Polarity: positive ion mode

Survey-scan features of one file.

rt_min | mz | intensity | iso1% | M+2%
14.75 | 147.944 | 5.1e0 | - | -
14.76 | 537.191 | 1.1e1 | - | -
14.76 | 606.598 | 1.1e1 | - | -
14.76 | 487.361 | 6.5e0 | - | -
14.76 | 466.273 | 3.9e1 | - | -
14.76 | 110.020 | 2.1e1 | - | -
14.76 | 538.550 | 1.2e1 | - | -
14.77 | 639.133 | 2.3e1 | - | -
14.77 | 467.286 | 2.0e1 | - | -
14.77 | 650.663 | 1.1e1 | - | -
14.77 | 608.605 | 6.1e0 | - | -
14.77 | 521.476 | 5.2e0 | - | -
14.78 | 223.994 | 2.9e1 | - | -
14.78 | 102.130 | 1.4e1 | - | -
14.79 | 541.193 | 3.9e1 | - | -
14.79 | 145.958 | 2.9e1 | - | -
14.79 | 534.501 | 1.5e1 | - | -
14.79 | 506.260 | 1.3e1 | - | -
14.79 | 103.964 | 6.1e0 | - | -
14.80 | 142.991 | 1.9e1 | - | -
14.80 | 638.300 | 1.1e1 | - | -
14.81 | 483.279 | 1.9e1 | - | -
14.81 | 520.488 | 1.5e1 | - | -
14.81 | 101.007 | 1.3e1 | - | -
14.81 | 138.983 | 1.2e1 | - | -
14.81 | 467.267 | 1.2e1 | - | -
14.81 | 183.967 | 8.4e0 | - | -
14.81 | 928.226 | 5.1e0 | - | -
14.82 | 546.509 | 1.3e1 | - | -
14.82 | 650.657 | 1.2e1 | - | -
14.82 | 247.881 | 9.1e0 | - | -
14.83 | 109.518 | 8.1e0 | - | -
14.84 | 244.883 | 1.9e1 | - | -
14.84 | 580.207 | 1.0e1 | - | -
14.84 | 478.424 | 9.1e0 | - | -
14.84 | 125.970 | 8.6e0 | - | -
14.85 | 186.981 | 4.1e1 | - | -
14.85 | 241.894 | 2.5e1 | - | -
14.86 | 145.953 | 3.0e1 | - | -
14.86 | 506.466 | 1.7e1 | - | -
14.86 | 537.172 | 1.4e1 | - | -
14.87 | 484.456 | 8.3e0 | - | -
14.87 | 313.279 | 3.8e1 | - | -
14.87 | 448.255 | 2.8e1 | - | -
14.87 | 482.473 | 1.6e1 | - | -
14.88 | 610.618 | 1.2e1 | - | -
14.88 | 646.623 | 9.8e0 | - | -
14.89 | 149.022 | 1.0e1 | - | -
14.89 | 563.545 | 6.1e0 | - | -
14.90 | 142.992 | 2.4e1 | - | -
14.90 | 110.017 | 2.1e1 | - | -
14.90 | 606.594 | 1.9e1 | - | -
14.91 | 539.191 | 2.8e1 | - | -
14.91 | 185.993 | 9.1e0 | - | -
14.91 | 112.961 | 6.8e0 | - | -
14.92 | 313.275 | 3.7e1 | - | -
14.92 | 101.007 | 2.0e1 | - | -
14.92 | 494.468 | 1.9e1 | - | -
14.92 | 258.915 | 1.1e1 | - | -
14.92 | 687.132 | 9.1e0 | - | -
14.92 | 153.121 | 6.1e0 | - | -
14.93 | 138.972 | 2.0e1 | - | -
14.93 | 512.526 | 1.3e1 | - | -
14.93 | 560.505 | 1.0e1 | - | -
14.93 | 525.508 | 9.6e0 | - | -
14.94 | 478.438 | 9.1e0 | - | -
14.94 | 110.964 | 8.2e0 | - | -
14.94 | 580.220 | 8.1e0 | - | -
14.94 | 702.546 | 6.2e0 | - | -
14.94 | 485.314 | 5.1e0 | - | -
14.95 | 550.542 | 1.6e1 | - | -
14.95 | 520.500 | 1.1e1 | - | -
14.96 | 117.962 | 1.6e1 | - | -
14.96 | 182.193 | 1.0e1 | - | -
14.96 | 644.606 | 8.1e0 | - | -
14.96 | 716.200 | 8.1e0 | - | -
14.97 | 639.126 | 1.9e1 | - | -
14.97 | 532.494 | 1.1e1 | - | -
14.97 | 537.191 | 8.1e0 | - | -
14.98 | 685.127 | 8.1e0 | - | -
14.98 | 111.688 | 7.1e0 | - | -
14.98 | 115.966 | 4.1e1 | - | -
14.99 | 546.516 | 1.4e1 | - | -
14.99 | 215.893 | 1.3e1 | - | -
14.99 | 555.575 | 9.6e0 | - | -
14.99 | 639.618 | 7.1e0 | - | -
15.00 | 142.994 | 3.3e1 | - | -
15.00 | 507.267 | 2.5e1 | - | -
15.00 | 594.610 | 2.3e1 | - | -
15.00 | 512.510 | 1.2e1 | - | -
15.01 | 622.630 | 2.0e1 | - | -
15.01 | 246.884 | 1.2e1 | - | -
15.01 | 183.964 | 1.1e1 | - | -
15.02 | 112.399 | 4.1e0 | - | -
15.03 | 142.990 | 3.1e1 | - | -
15.03 | 101.967 | 1.4e1 | - | -
15.03 | 112.785 | 6.3e0 | - | -
15.03 | 453.790 | 3.0e1 | - | -
15.03 | 256.917 | 2.2e1 | - | -
15.03 | 110.921 | 1.1e1 | - | -
15.04 | 313.273 | 3.5e1 | - | -
15.04 | 564.547 | 1.9e1 | - | -
15.04 | 540.553 | 1.7e1 | - | -
15.04 | 604.581 | 1.6e1 | - | -
15.05 | 117.965 | 3.0e1 | - | -
15.05 | 149.024 | 1.2e1 | - | -
15.05 | 561.512 | 8.1e0 | - | -
15.06 | 536.520 | 2.4e1 | - | -
15.06 | 156.987 | 1.7e1 | - | -
15.06 | 562.540 | 1.7e1 | - | -
15.06 | 574.533 | 1.6e1 | - | -
15.06 | 178.990 | 1.4e1 | - | -
15.06 | 112.092 | 1.1e1 | - | -
15.07 | 524.510 | 2.0e1 | - | -
15.07 | 715.208 | 1.7e1 | - | -
15.07 | 500.501 | 6.1e0 | - | -
15.08 | 144.987 | 4.2e1 | - | -
15.08 | 447.259 | 2.1e1 | - | -
15.08 | 580.569 | 1.8e1 | - | -
15.08 | 482.470 | 1.6e1 | - | -
15.08 | 535.511 | 1.2e1 | - | -
15.08 | 609.638 | 1.2e1 | - | -
15.08 | 523.526 | 6.7e0 | - | -
15.08 | 393.807 | 6.1e0 | - | -
15.09 | 510.494 | 2.7e1 | 52 | -
15.09 | 167.988 | 1.7e1 | - | -
15.09 | 241.889 | 2.9e1 | - | -
15.09 | 453.786 | 2.9e1 | - | -
15.09 | 154.966 | 1.2e1 | - | -
15.09 | 109.519 | 1.1e1 | - | -
15.10 | 608.615 | 2.1e1 | - | -
15.10 | 509.498 | 1.5e1 | - | -
15.10 | 616.587 | 1.1e1 | - | -
15.10 | 274.894 | 1.0e1 | - | -
15.11 | 100.955 | 2.9e1 | - | -
15.11 | 103.957 | 1.5e1 | - | -
15.11 | 301.136 | 9.1e0 | - | -
15.12 | 538.530 | 2.0e1 | - | -
15.12 | 551.533 | 1.2e1 | - | -
15.12 | 521.481 | 1.1e1 | - | -
15.13 | 142.991 | 3.6e1 | - | -
15.13 | 138.978 | 3.1e1 | - | -
15.13 | 111.762 | 1.3e1 | - | -
15.13 | 112.914 | 5.8e0 | - | -
15.14 | 165.991 | 3.6e1 | - | -
15.14 | 114.017 | 3.1e1 | - | -
15.14 | 560.522 | 1.8e1 | - | -
15.14 | 101.963 | 1.4e1 | - | -
15.14 | 300.897 | 1.2e1 | - | -
15.14 | 110.521 | 1.1e1 | - | -
15.14 | 656.638 | 9.2e0 | - | -
15.14 | 536.509 | 2.9e1 | - | -
15.14 | 282.919 | 1.4e1 | - | -
15.14 | 674.660 | 1.0e1 | - | -
15.14 | 102.509 | 9.1e0 | - | -
15.14 | 112.318 | 6.1e0 | - | -
15.15 | 536.521 | 2.8e1 | - | -
15.15 | 117.962 | 2.4e1 | - | -
15.16 | 146.984 | 3.0e1 | - | -
15.16 | 548.518 | 2.1e1 | - | -
15.16 | 201.979 | 9.1e0 | - | -
15.17 | 620.612 | 2.0e1 | - | -
15.17 | 508.495 | 1.9e1 | - | -
15.18 | 565.553 | 1.3e1 | - | -
15.18 | 246.891 | 1.3e1 | - | -
15.18 | 586.534 | 1.2e1 | - | -
15.18 | 187.983 | 1.1e1 | - | -
15.19 | 241.885 | 3.2e1 | - | -
15.19 | 546.502 | 1.9e1 | - | -
15.19 | 494.472 | 1.9e1 | - | -
15.19 | 111.784 | 1.6e1 | - | -
15.19 | 136.023 | 1.3e1 | - | -
15.19 | 746.578 | 7.1e0 | - | -
15.20 | 158.963 | 2.2e1 | - | -
15.20 | 102.506 | 1.7e1 | - | -
15.20 | 478.448 | 1.3e1 | - | -
15.20 | 467.275 | 1.3e1 | - | -
15.20 | 149.020 | 1.2e1 | - | -
15.20 | 927.228 | 1.2e1 | - | -
15.20 | 532.491 | 1.8e1 | - | -
15.21 | 101.011 | 3.9e1 | - | -
15.21 | 111.684 | 1.5e1 | - | -
15.22 | 286.911 | 3.1e1 | - | -
15.22 | 550.526 | 2.7e1 | - | -
15.22 | 580.584 | 2.3e1 | - | -
15.22 | 512.516 | 2.0e1 | - | -
15.22 | 568.578 | 2.0e1 | - | -
15.23 | 552.542 | 2.3e1 | - | -
15.23 | 534.505 | 2.2e1 | - | -
15.23 | 102.129 | 1.5e1 | - | -
15.23 | 125.972 | 1.3e1 | - | -
15.23 | 664.657 | 1.1e1 | - | -
15.24 | 618.609 | 2.4e1 | - | -
15.24 | 113.964 | 2.3e1 | - | -
15.24 | 117.965 | 2.2e1 | - | -
15.24 | 520.485 | 1.7e1 | - | -
15.24 | 156.993 | 1.7e1 | - | -
15.24 | 537.509 | 1.7e1 | - | -
15.24 | 109.518 | 1.2e1 | - | -
15.25 | 285.910 | 1.6e1 | - | -
